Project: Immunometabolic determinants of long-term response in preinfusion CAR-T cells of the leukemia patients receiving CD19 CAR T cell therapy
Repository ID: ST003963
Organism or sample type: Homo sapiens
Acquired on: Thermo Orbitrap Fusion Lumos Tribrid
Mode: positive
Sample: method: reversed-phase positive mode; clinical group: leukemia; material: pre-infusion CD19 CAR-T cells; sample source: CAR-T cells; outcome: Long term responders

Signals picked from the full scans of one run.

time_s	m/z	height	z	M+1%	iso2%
210	176.0918	5.3e5	-	-	-
210	123.1168	2.8e5	-	-	-
210	106.9919	2.5e5	-	-	-
211	114.0549	5.5e5	-	-	-
211	137.1324	1.2e6	-	-	-
211	113.1072	6.6e5	-	-	-
211	125.0363	6.3e5	-	-	-
212	127.0389	7.5e5	-	-	-
212	148.0394	1.7e5	-	-	-
212	113.0345	8.4e5	-	-	-
212	124.0393	7.2e5	-	-	-
213	226.0426	3.5e5	-	-	-
213	178.2861	2.8e5	-	-	-
214	375.0955	8.4e5	-	-	-
214	125.0363	5.9e5	-	-	-
215	135.9453	1.1e6	-	-	-
215	520.1394	4.6e5	-	-	-
216	115.0501	4.9e5	-	-	-
216	635.1409	2.2e5	-	-	-
217	137.1324	1.3e6	-	-	-
217	308.0819	7.9e5	2	30	-
217	484.1168	3.2e5	-	-	-
217	227.2190	1.1e6	-	-	-
217	176.9807	2.1e5	-	-	-
218	286.0096	2.1e5	-	-	-
218	613.1590	1.4e6	1	26	11
218	115.0501	4.6e5	-	-	-
219	113.1072	6.5e5	-	-	-
219	283.0480	4.0e5	-	-	-
219	123.1168	3.1e5	-	-	-
219	385.1286	1.9e5	-	-	-
220	300.0620	1.2e6	-	-	-
220	178.2835	3.3e5	-	-	-
220	193.0682	2.0e5	-	-	-
220	371.1290	5.7e5	-	-	-
222	141.9586	1.3e6	-	-	-
222	113.0345	8.4e5	-	-	-
222	177.9562	2.2e5	-	-	-
222	179.0704	1.9e5	-	-	-
223	472.4436	8.3e5	-	-	-
224	131.0522	3.1e5	-	-	-
225	224.0683	2.6e5	-	-	-
226	135.9453	1.2e6	-	-	-
226	125.0363	6.4e5	-	-	-
226	129.0658	5.9e5	-	-	-
226	184.9694	2.5e5	-	-	-
226	153.9559	2.0e5	-	-	-
227	229.0016	6.8e5	-	-	-
227	284.0304	2.9e5	-	-	-
228	129.0658	6.0e5	-	-	-
228	125.0363	7.1e5	-	-	-
228	131.0522	3.5e5	-	-	-
228	448.1181	2.0e5	-	-	-
228	178.2870	1.8e5	-	-	-
229	137.1324	1.3e6	-	-	-
229	153.1274	1.2e6	-	-	-
229	141.0658	8.1e5	-	-	-
229	115.0865	4.9e5	-	-	-
229	123.1168	3.1e5	-	-	-
229	124.0393	7.2e5	1	11	-
229	126.0549	5.8e5	1	11	-
230	390.1122	2.2e5	-	-	-
231	207.0316	2.7e5	-	-	-
231	116.9661	6.6e5	-	-	-
231	107.9504	3.2e5	-	-	-
231	213.9226	2.5e5	-	-	-
233	519.1388	9.5e5	-	-	-
233	124.0393	7.3e5	-	-	-
233	135.9453	1.3e6	-	-	-
233	113.0345	8.5e5	-	-	-
233	130.0498	6.9e5	-	-	-
233	139.0501	4.6e5	-	-	-
234	163.9402	9.6e5	-	-	-
234	145.0680	4.6e5	-	-	-
234	371.1236	4.5e5	-	-	-
235	131.0523	3.2e5	-	-	-
236	137.1324	1.2e6	-	-	-
236	118.9426	8.0e5	-	-	-
236	371.0657	2.2e5	-	-	-
236	228.2225	1.8e5	-	-	-
236	285.0097	8.9e5	-	-	-
236	125.0363	6.8e5	-	-	-
237	152.0473	2.9e5	-	-	-
237	180.0880	2.3e5	-	-	-
237	140.0706	1.7e5	-	-	-
238	152.0568	1.2e6	-	-	-
238	537.1682	8.7e5	1	25	-
238	284.0989	8.4e5	-	-	-
238	102.1277	7.1e5	-	-	-
238	365.1126	7.0e5	-	-	-
238	327.5967	6.3e5	2	40	-
238	667.1975	5.8e5	-	-	-
238	123.0804	5.3e5	-	-	-
238	301.8386	4.9e5	-	-	-
238	1069.3775	4.5e5	1	48	-
238	348.0704	4.5e5	-	-	-
238	381.8595	3.7e5	-	-	-
238	572.2853	3.4e5	2	59	-
238	530.7546	2.6e5	-	-	-
238	314.0918	2.4e5	-	-	-
